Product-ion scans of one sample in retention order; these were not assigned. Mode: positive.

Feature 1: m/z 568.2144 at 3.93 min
m_z <- c(337.1050, 366.1358, 172.0963, 497.4891, 312.0395, 308.9670, 400.1177, 448.7249, 517.5541, 365.3194, 365.1431, 424.9251, 401.0966, 508.3099, 280.9248, 347.0288, 325.3020, 254.0991, 462.2433, 263.1956, 270.0585, 480.7457, 341.1796, 364.1043, 457.0814, 327.2197, 410.2346, 255.1015, 367.8088, 407.8501, 338.1136, 311.0569, 542.4476, 380.9300, 419.0602, 492.0407)
y <- c(100, 92, 67, 50, 48, 47, 47, 45, 45, 45, 44, 44, 42, 41, 40, 40, 38, 36, 36, 35, 35, 35, 34, 34, 34, 32, 32, 31, 31, 31, 30, 30, 30, 29, 29, 29)

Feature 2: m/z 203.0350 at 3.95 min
m_z <- c(143.9982, 162.0094, 87.0439, 124.0464, 161.0082, 116.0056, 149.0633, 193.0997, 180.0153, 172.0781, 101.0617, 163.0328, 175.0142, 131.9749, 173.0287, 97.9885, 105.0346, 127.0695, 200.1059, 197.0428, 163.0023, 185.1139, 84.9621, 130.0791, 203.0378, 164.0040, 191.0689, 185.0327, 146.1046, 160.9880, 144.1334, 194.9857)
y <- c(100, 54, 49, 33, 33, 30, 30, 30, 30, 29, 29, 29, 29, 26, 24, 23, 23, 23, 23, 22, 21, 21, 21, 20, 20, 20, 16, 14, 11, 8, 7, 5)

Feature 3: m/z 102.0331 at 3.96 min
m_z <- c(88.0231, 79.0170, 97.0288, 84.9583, 87.8620, 85.0265, 100.0328, 83.0525, 80.9604, 95.1040, 94.9044)
y <- c(100, 47, 40, 8, 8, 7, 6, 5, 4, 4, 3)

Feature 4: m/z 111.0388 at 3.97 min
m_z <- c(88.0237, 97.0282, 78.0075, 87.0040, 90.0070, 99.0153, 79.0204, 106.0302, 98.0288, 79.0505, 77.9952, 89.9466, 89.0194)
y <- c(100, 73, 55, 50, 49, 49, 45, 38, 31, 11, 8, 7, 6)

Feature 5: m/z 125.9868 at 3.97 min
m_z <- c(84.9598, 123.0431, 84.0156, 110.9797, 115.0461, 125.9890, 104.0354, 103.9908)
y <- c(100, 66, 50, 40, 40, 38, 25, 4)

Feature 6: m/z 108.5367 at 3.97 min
m_z <- c(98.5110, 87.0031, 97.0307, 96.5013, 89.5022, 106.7747, 97.6708)
y <- c(100, 48, 44, 38, 33, 11, 7)

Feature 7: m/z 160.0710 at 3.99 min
m_z <- c(97.9670, 139.0496, 114.0991, 104.0314, 113.9667, 157.0544, 103.0098, 97.0646, 100.9299, 78.9250, 141.9595, 99.9635, 91.0512, 112.9890)
y <- c(100, 64, 57, 56, 54, 54, 47, 41, 39, 35, 34, 28, 23, 14)

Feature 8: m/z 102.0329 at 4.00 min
m_z <- c(88.0238, 79.0177, 97.0271, 84.9642, 92.1072, 100.0320, 91.0266, 80.0595, 98.0012, 88.9763)
y <- c(100, 59, 24, 22, 20, 15, 13, 8, 7, 6)

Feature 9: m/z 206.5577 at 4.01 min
m_z <- c(105.0341, 177.0507, 106.0385, 204.0392, 187.0586, 204.0591, 142.9948, 145.0181, 195.0503, 165.0267, 178.9925, 125.9866, 160.9916, 181.9975, 149.0974, 162.0089, 143.9987, 167.0120, 87.0459, 126.0019, 184.0416, 164.9960, 185.7963, 197.0150, 201.0653, 195.0081, 97.0999)
y <- c(100, 66, 63, 63, 62, 61, 57, 55, 53, 49, 49, 45, 45, 45, 44, 44, 42, 39, 36, 35, 34, 33, 33, 31, 31, 28, 27)

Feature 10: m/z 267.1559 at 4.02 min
m_z <- c(267.1552, 95.0847, 107.0852, 246.9996, 243.0999, 160.9856, 179.1814, 248.9721, 97.0647, 76.9208, 245.0444, 240.1270, 99.0472, 254.0295, 176.2052, 161.9962, 186.0186, 194.0763, 185.0302, 143.0329, 219.0449, 186.1108, 229.9802, 223.9924, 162.0798, 209.1056)
y <- c(100, 44, 28, 28, 27, 24, 23, 23, 22, 21, 21, 21, 20, 19, 19, 17, 17, 16, 14, 13, 12, 12, 11, 11, 2, 2)

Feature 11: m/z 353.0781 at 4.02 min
m_z <- c(114.0935, 235.1862, 171.9843, 351.2192, 111.0489, 311.1404, 312.8585, 282.8711, 295.0815, 149.1193, 201.1273, 267.0616, 351.1822, 261.0648, 210.1966, 163.0786, 161.0007, 225.1455, 228.9171, 211.1403, 308.9497, 101.0958, 244.8701, 295.2007, 237.1049, 332.2164, 179.0031, 233.0672, 222.9967, 251.1225, 276.1039, 82.9439, 312.0361, 140.1090, 331.2133, 330.0565)
y <- c(100, 96, 88, 80, 79, 77, 75, 73, 70, 69, 64, 64, 64, 63, 62, 60, 57, 57, 54, 52, 52, 51, 50, 50, 49, 49, 48, 48, 46, 46, 46, 43, 42, 40, 40, 39)

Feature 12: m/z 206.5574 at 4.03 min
m_z <- c(105.0331, 204.0498, 189.1145, 159.0139, 125.9879, 195.0491, 160.9916, 184.9679, 131.1107, 196.0032, 179.0031, 161.0638, 185.0274, 172.0938, 143.9951, 129.0156, 145.1042, 130.9855, 145.9437, 146.9879, 164.9628)
y <- c(100, 51, 46, 45, 42, 41, 38, 37, 35, 35, 35, 33, 33, 32, 30, 29, 29, 23, 13, 13, 7)

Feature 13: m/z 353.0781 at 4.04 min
m_z <- c(105.0346, 351.2131, 260.0346, 163.0785, 181.0652, 223.0353, 288.1823, 211.0651, 247.0777, 251.0910, 308.2546, 213.1441, 162.0721, 179.1095, 273.0630, 245.1719, 341.0291, 327.9611, 331.2349, 295.1893, 313.1961, 295.0336, 303.1827, 335.0052, 351.2938, 114.0885, 84.0795, 167.1071, 331.0396, 258.8593, 106.0344, 160.9881, 345.1795, 231.0185, 213.9024, 266.1780)
y <- c(100, 89, 88, 76, 72, 71, 68, 67, 66, 65, 65, 62, 61, 61, 61, 60, 60, 59, 59, 56, 56, 55, 55, 55, 55, 54, 53, 53, 52, 51, 49, 49, 49, 47, 46, 46)

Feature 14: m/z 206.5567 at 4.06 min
m_z <- c(105.0325, 145.0563, 204.0562, 195.0496, 75.9214, 161.0309, 143.9970, 179.0030, 176.9977, 125.9804, 178.1184, 194.0458, 88.0466, 162.9922, 204.1329, 197.0093, 167.0145, 189.0734, 145.9484)
y <- c(100, 65, 62, 61, 58, 54, 48, 47, 43, 40, 39, 39, 39, 37, 28, 28, 27, 27, 13)

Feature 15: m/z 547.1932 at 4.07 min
m_z <- c(337.1051, 338.1059, 387.1366, 347.0733, 233.0759, 97.1038, 284.1162, 361.1286, 420.9142, 349.0206, 343.1987, 545.3781, 209.0623, 476.8738, 378.6750, 509.9295, 538.5003, 422.3961, 513.1716, 356.0835, 537.0756, 519.0071, 310.1809, 331.2096, 109.0279, 306.9678, 129.1398, 160.9881, 247.0839, 453.2300, 263.1215, 267.1487, 214.0535, 225.0768, 246.0536, 399.0645)
y <- c(100, 34, 20, 19, 18, 17, 15, 15, 15, 15, 14, 14, 14, 14, 14, 13, 13, 13, 13, 13, 13, 12, 12, 12, 12, 12, 11, 11, 11, 11, 11, 11, 11, 11, 11, 11)

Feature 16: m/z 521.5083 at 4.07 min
m_z <- c(337.0951, 237.0895, 432.4997, 298.1357, 284.1832, 435.0862, 236.8997, 210.0928, 507.5045, 300.9401, 205.0856, 426.9974, 469.8619, 408.1072, 329.0133, 330.0780, 443.0908, 304.1874, 223.9537, 239.7388, 285.0352, 353.0586, 207.1092, 293.0255, 298.0979, 351.0479, 370.8809, 246.8964, 229.0794, 194.1288, 229.1035, 365.1256, 366.9781, 453.2723, 274.0330, 295.0848)
y <- c(100, 52, 48, 44, 43, 43, 42, 40, 39, 38, 37, 37, 37, 37, 36, 36, 36, 35, 34, 34, 34, 34, 33, 33, 33, 33, 33, 32, 31, 31, 31, 31, 31, 31, 30, 30)

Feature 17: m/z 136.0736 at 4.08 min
m_z <- c(136.0735, 117.0917, 97.0294, 131.0197, 127.0987, 124.0464, 92.0862)
y <- c(100, 52, 47, 32, 22, 8, 3)

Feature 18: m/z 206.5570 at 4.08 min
m_z <- c(105.0330, 194.0652, 171.0417, 119.0577, 121.0422, 149.0950, 186.0457, 107.0379, 200.9836, 162.0418, 195.0556, 87.9572, 189.0598, 183.9931, 168.9860, 160.9879, 88.9482, 185.0896, 123.0454, 148.0916, 202.9615, 89.0551, 116.9605, 167.0120, 195.9448, 83.0816, 179.0005, 170.8520, 199.8970, 87.0421, 155.0056, 204.0619, 173.9349, 204.0847)
y <- c(100, 80, 76, 71, 68, 68, 68, 67, 65, 63, 62, 59, 59, 56, 51, 49, 48, 44, 41, 38, 38, 35, 35, 35, 35, 33, 33, 32, 32, 22, 20, 16, 13, 11)

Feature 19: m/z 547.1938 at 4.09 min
m_z <- c(337.1051, 338.1065, 179.0111, 360.9890, 506.5206, 206.1205, 526.9976, 233.0842, 234.0777, 262.9861, 431.4048, 463.2444, 489.3501, 545.2623, 525.2996, 440.1788, 162.0975, 339.1079, 357.0598, 366.1408, 483.1247, 483.1640, 545.0348, 277.1488, 365.1391, 462.1282, 307.1386, 335.0635, 434.0642, 487.2193, 280.1889, 414.8910, 459.7421, 295.8846, 323.0685, 331.0216)
y <- c(100, 54, 26, 22, 22, 20, 20, 20, 20, 19, 19, 19, 19, 18, 18, 17, 17, 17, 17, 17, 17, 17, 17, 16, 16, 16, 16, 16, 16, 16, 16, 16, 16, 15, 15, 15)

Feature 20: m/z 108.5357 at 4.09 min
m_z <- c(97.0275, 97.9895, 106.9083, 89.9203)
y <- c(100, 54, 29, 24)

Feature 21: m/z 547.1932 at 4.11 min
m_z <- c(337.1031, 338.1157, 233.0801, 186.0973, 261.1098, 512.0061, 287.0529, 160.0461, 419.6876, 527.9825, 235.1253, 250.0431, 169.1023, 293.1074, 517.7174, 434.7978, 485.2553, 343.0590, 198.0126, 351.0742, 500.9945, 163.0708, 225.0411, 241.0676, 342.0139, 404.9046, 267.1294, 354.0233, 377.2103, 288.9492, 466.2104, 518.8399, 313.2033, 492.0587, 315.1839, 231.0981)
y <- c(100, 31, 23, 20, 17, 17, 16, 16, 16, 16, 15, 14, 14, 14, 14, 14, 14, 13, 13, 13, 13, 13, 12, 12, 12, 12, 12, 12, 12, 11, 11, 11, 11, 11, 11, 11)

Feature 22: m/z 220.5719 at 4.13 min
m_z <- c(160.9891, 184.0498, 209.0661, 149.1558, 191.0554, 159.0792, 105.0332, 147.0483, 121.0314, 133.1012, 117.0552, 175.1459, 195.9867, 216.9637, 191.0773, 197.0179, 197.0514, 201.0993, 215.0235, 183.1339, 163.0761, 179.0028, 185.0843, 121.0664, 181.0199, 177.1169, 200.9978, 212.9874, 150.0117, 178.1345, 178.9314, 84.9587, 179.9941, 209.9748, 179.0990, 100.9020)
y <- c(100, 73, 70, 65, 58, 55, 54, 53, 51, 50, 49, 49, 49, 48, 46, 46, 46, 45, 43, 42, 41, 41, 41, 40, 40, 39, 35, 35, 34, 34, 32, 29, 29, 15, 11, 4)

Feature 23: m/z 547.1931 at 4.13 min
m_z <- c(337.1017, 338.1124, 358.0751, 105.0316, 272.0620, 398.9855, 410.0699, 323.2259, 156.0197, 233.0843, 376.7742, 414.4782, 497.5950, 297.1652, 270.0228, 387.0157, 466.0775, 474.9702, 478.1472, 265.1347, 507.0875, 531.1259, 261.1043, 510.0063, 235.8301, 286.1039, 211.0624, 267.0547, 215.0581, 295.1909, 447.0213, 242.9358, 287.0598, 526.9772, 508.3643, 256.1413)
y <- c(100, 21, 21, 18, 16, 15, 14, 14, 14, 14, 14, 13, 13, 13, 12, 12, 12, 12, 12, 12, 12, 12, 12, 12, 11, 11, 11, 11, 11, 11, 11, 10, 10, 10, 10, 10)

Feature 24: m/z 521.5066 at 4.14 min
m_z <- c(337.1046, 319.0289, 498.4870, 229.9320, 286.8846, 498.7721, 516.5104, 499.0030, 160.9958, 252.0309, 414.7981, 149.0569, 241.0121, 452.1602, 227.9278, 234.0504, 137.0431, 342.9265, 485.1285, 507.5038, 318.1523, 337.8061, 416.0583, 499.5005, 110.0695, 382.9665, 234.0748, 269.0795, 365.1275, 497.8622, 123.1182, 393.1335, 408.1276, 207.0608, 283.1187, 475.0612)
y <- c(100, 80, 77, 70, 70, 68, 68, 66, 65, 65, 65, 64, 64, 61, 60, 60, 58, 58, 57, 57, 55, 54, 53, 53, 50, 48, 46, 46, 46, 45, 44, 44, 42, 41, 41, 41)

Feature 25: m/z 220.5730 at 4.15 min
m_z <- c(209.0659, 105.0338, 179.0060, 79.0187, 190.1275, 102.0616, 163.0795, 120.0403, 164.9832, 155.0030, 162.0164, 182.9939, 162.9948, 211.1228, 197.0144, 197.0401, 99.1343, 203.1087, 133.0919, 106.0344, 141.0897, 201.9967, 215.0233, 105.9873, 132.1714)
y <- c(100, 91, 87, 77, 70, 64, 61, 57, 55, 54, 54, 53, 52, 51, 50, 50, 48, 48, 45, 42, 42, 37, 28, 22, 21)

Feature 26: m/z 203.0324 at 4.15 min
m_z <- c(143.9971, 144.1048, 160.9846, 171.0625, 167.0505, 181.0010, 180.0126, 91.0531, 185.0193, 190.9865, 143.1113, 157.9926, 162.0063, 194.9414, 163.0024, 156.0568, 184.0011, 195.0080, 153.0513, 166.8578, 183.2225, 129.1353)
y <- c(100, 79, 66, 65, 62, 61, 60, 57, 57, 56, 53, 52, 50, 49, 45, 41, 39, 30, 18, 15, 13, 12)

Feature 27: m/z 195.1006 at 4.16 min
m_z <- c(195.0972, 153.9503, 136.0775, 154.0811, 183.0961, 143.0328, 170.9796, 142.9877, 153.0857, 115.9971, 134.9932, 112.0063, 125.9670, 158.9587, 152.9708, 160.9931, 137.0709, 152.9455, 89.0588, 180.9689, 138.9605, 137.1058, 171.9790, 154.9560, 137.1734, 141.0472)
y <- c(100, 84, 72, 60, 60, 59, 59, 55, 54, 46, 46, 45, 45, 44, 43, 43, 42, 42, 41, 38, 36, 35, 24, 23, 22, 14)

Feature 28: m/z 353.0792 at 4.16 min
m_z <- c(351.2158, 333.7146, 318.1273, 213.0889, 301.0643, 179.0031, 329.0133, 121.0991, 185.0869, 255.0000, 95.0808, 320.9634, 331.0721, 178.9685, 307.9963, 325.0225, 345.1167, 313.2137, 331.2205, 105.0315, 237.0467, 200.0797, 215.0583, 307.1072, 221.1360, 254.0453, 295.0420, 209.0566, 312.0431, 294.0884, 342.2344, 252.1222, 284.1598, 296.1000, 313.0333, 351.1559)
y <- c(100, 56, 49, 48, 43, 39, 38, 37, 37, 37, 37, 37, 36, 35, 35, 35, 34, 33, 33, 33, 32, 31, 31, 31, 30, 30, 29, 29, 27, 26, 25, 25, 25, 24, 24, 24)

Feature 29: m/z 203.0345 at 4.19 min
m_z <- c(143.9979, 105.0329, 162.0082, 101.9470, 193.0803, 114.9693, 180.0205, 177.1140, 158.0800, 139.1409, 176.9341, 179.0003, 176.0255, 189.0487, 144.9939, 171.0936, 198.1382, 147.0770, 171.0311, 160.9829, 119.9683, 180.9581, 145.9243, 118.0617, 109.0278, 181.0437, 142.9780, 115.9991, 197.0036, 164.1567, 97.9933, 191.9685, 98.0090)
y <- c(100, 91, 49, 44, 44, 41, 38, 36, 34, 33, 31, 31, 31, 30, 30, 28, 28, 27, 27, 26, 25, 25, 24, 24, 23, 22, 21, 20, 18, 15, 12, 9, 7)

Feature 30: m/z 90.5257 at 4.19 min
m_z <- c(88.0223, 87.0054, 79.0170, 82.8750, 79.9279)
y <- c(100, 30, 25, 12, 9)

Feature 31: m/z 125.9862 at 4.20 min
m_z <- c(84.9600, 124.0520, 79.0204, 103.0178, 106.0384, 81.0212)
y <- c(100, 39, 27, 26, 19, 16)

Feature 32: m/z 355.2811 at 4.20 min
m_z <- c(355.2798, 295.1939, 241.0580, 175.9781, 195.9892, 290.0787, 149.0560, 242.2820, 209.0507, 249.1444, 267.0543, 313.0340, 343.0181, 160.9954, 188.9394, 285.0753, 163.0813, 202.1039, 295.0470, 191.1430, 327.7881, 212.9466, 157.0468, 237.0465, 320.1338, 303.1859, 353.2656, 127.0336, 105.0375, 331.0683, 331.0393, 313.2381, 156.0766, 311.0953, 336.3053, 162.0695)
y <- c(100, 28, 27, 25, 25, 25, 24, 22, 22, 22, 21, 21, 21, 20, 19, 19, 19, 19, 19, 18, 18, 18, 17, 17, 17, 17, 17, 16, 16, 16, 15, 15, 14, 14, 14, 14)

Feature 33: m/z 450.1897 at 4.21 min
m_z <- c(337.1022, 384.4146, 393.0344, 427.8315, 249.0534, 338.3246, 429.9314, 215.0523, 410.0411, 386.8783, 338.1135, 105.0681, 241.0982, 407.0581, 432.2596, 83.0253, 85.0631, 232.0620, 267.0868, 389.0193, 447.0122, 262.1096, 312.0815, 172.0989, 221.0827, 310.2578, 397.6992, 369.1062, 265.1473, 408.0587, 435.7305, 392.9240, 261.1127, 381.0889, 447.3065, 409.0546)
y <- c(100, 24, 24, 23, 23, 22, 21, 21, 20, 20, 20, 19, 19, 19, 19, 19, 19, 18, 18, 18, 18, 18, 18, 17, 17, 17, 17, 17, 16, 16, 16, 16, 15, 15, 15, 14)

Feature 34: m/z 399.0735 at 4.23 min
m_z <- c(354.2549, 399.0721, 271.1213, 197.0092, 275.0870, 147.0819, 167.1044, 253.1554, 379.1547, 244.0088, 337.1087, 374.2271, 297.0688, 362.0396, 210.0494, 234.9543, 259.8997, 276.9136, 279.2144, 226.8909, 140.1042, 313.2065, 333.2206, 340.0692, 348.1036, 297.0072, 327.1620, 297.1854, 295.1871, 228.1324, 322.9860, 105.0314, 194.9718, 202.1068, 287.0762, 295.0778)
y <- c(100, 97, 76, 69, 68, 66, 66, 66, 66, 65, 65, 65, 64, 62, 61, 61, 61, 61, 61, 59, 57, 57, 57, 57, 57, 54, 54, 51, 50, 49, 47, 46, 46, 46, 46, 45)

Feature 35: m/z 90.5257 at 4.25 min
m_z <- c(88.0222, 79.0167, 87.9739, 85.9585)
y <- c(100, 41, 22, 7)

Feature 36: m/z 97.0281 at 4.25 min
m_z <- c(87.0050, 79.0169)
y <- c(100, 37)

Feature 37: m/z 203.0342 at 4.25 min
m_z <- c(143.9942, 101.0617, 157.0568, 105.0358, 182.1234, 163.0277, 129.1352, 92.9947, 159.0690, 179.0269, 110.9001, 162.0872, 142.9781, 179.0935, 130.0843, 179.0008, 178.8567, 201.0934, 162.0036, 84.9604, 141.1274, 77.0341, 179.9032, 180.0659, 144.9605)
y <- c(100, 82, 56, 55, 47, 47, 41, 40, 38, 38, 37, 37, 36, 36, 34, 33, 31, 30, 28, 24, 23, 16, 13, 11, 7)

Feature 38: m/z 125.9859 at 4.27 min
m_z <- c(84.9599, 93.9828, 107.9489, 102.9674, 115.0461, 97.0607, 125.9866, 111.9936)
y <- c(100, 84, 75, 73, 67, 65, 56, 27)

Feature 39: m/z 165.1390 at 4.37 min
m_z <- c(111.1166, 165.1416, 124.0876, 143.9975, 96.0842, 138.1298, 161.0865, 111.1347, 125.9871, 84.9604, 154.0145, 124.9649, 136.9918, 86.0581, 88.9519, 119.0837, 110.1017, 152.0469, 128.9794, 112.1157, 163.0328, 105.0309, 122.1032, 140.0031, 107.0564, 121.1034, 139.0074, 93.0695, 95.0498, 162.0063, 139.1317, 130.0633, 140.8630, 82.0644)
y <- c(100, 88, 74, 72, 64, 56, 51, 46, 43, 41, 39, 38, 38, 37, 37, 37, 36, 36, 34, 34, 34, 33, 33, 31, 30, 30, 30, 26, 24, 24, 22, 20, 18, 9)

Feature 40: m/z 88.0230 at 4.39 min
m_z <- c(86.5069, 85.5222, 79.0134)
y <- c(100, 59, 50)

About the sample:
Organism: Homo sapiens
Acquired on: maXis (Bruker Daltonics maXis series)
Preparation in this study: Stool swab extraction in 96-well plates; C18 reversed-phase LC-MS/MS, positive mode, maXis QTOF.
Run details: material: human stool
Title: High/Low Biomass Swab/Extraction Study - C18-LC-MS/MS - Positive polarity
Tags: HighBiomass, LowBiomass
Repository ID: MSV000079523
